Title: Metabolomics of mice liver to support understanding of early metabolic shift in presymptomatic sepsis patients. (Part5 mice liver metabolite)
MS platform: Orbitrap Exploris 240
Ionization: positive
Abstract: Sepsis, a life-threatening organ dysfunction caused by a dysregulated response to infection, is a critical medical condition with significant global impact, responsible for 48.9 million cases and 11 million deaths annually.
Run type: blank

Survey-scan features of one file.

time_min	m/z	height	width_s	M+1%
9.48	661.312	8.7e4	4	-
9.49	87.084	2.2e5	9	-
9.49	601.440	1.6e5	12	-
9.49	282.883	9.7e4	14	-
9.50	203.081	1.3e5	7	-
9.50	267.195	7.8e4	5	-
9.51	660.489	1.7e5	3	-
9.51	313.177	8.0e4	5	-
9.52	615.456	2.9e5	16	74
9.52	227.127	1.0e5	19	-
9.52	139.112	9.3e4	4	-
9.52	491.308	7.8e4	4	-
9.53	280.225	2.6e5	6	-
9.54	269.210	2.6e5	5	-
9.54	528.411	2.5e5	4	-
9.54	264.253	2.5e5	3	-
9.54	572.436	2.2e5	4	-
9.54	787.813	2.1e5	5	-
9.54	361.222	1.9e5	5	-
9.54	434.276	1.8e5	7	-
9.54	143.070	9.5e4	9	-
9.54	277.180	8.2e4	5	-
9.55	484.384	3.0e5	3	-
9.55	709.334	1.7e5	5	-
9.55	298.310	1.2e5	5	-
9.56	433.275	4.0e5	9	45
9.56	440.358	2.4e5	4	-
9.56	700.258	8.9e4	5	-
9.56	98.079	7.5e4	5	-
9.57	308.280	4.0e5	4	-
9.57	396.332	2.8e5	4	-
9.57	97.101	8.5e4	11	-
9.59	335.279	2.1e5	5	-
9.59	297.242	1.2e5	34	-
9.60	644.494	2.0e5	4	38
9.60	235.206	1.2e5	4	-
9.60	293.209	1.0e5	3	-
9.60	446.774	9.8e4	3	-
9.61	341.172	3.1e5	4	-
9.61	298.274	1.4e5	6	-
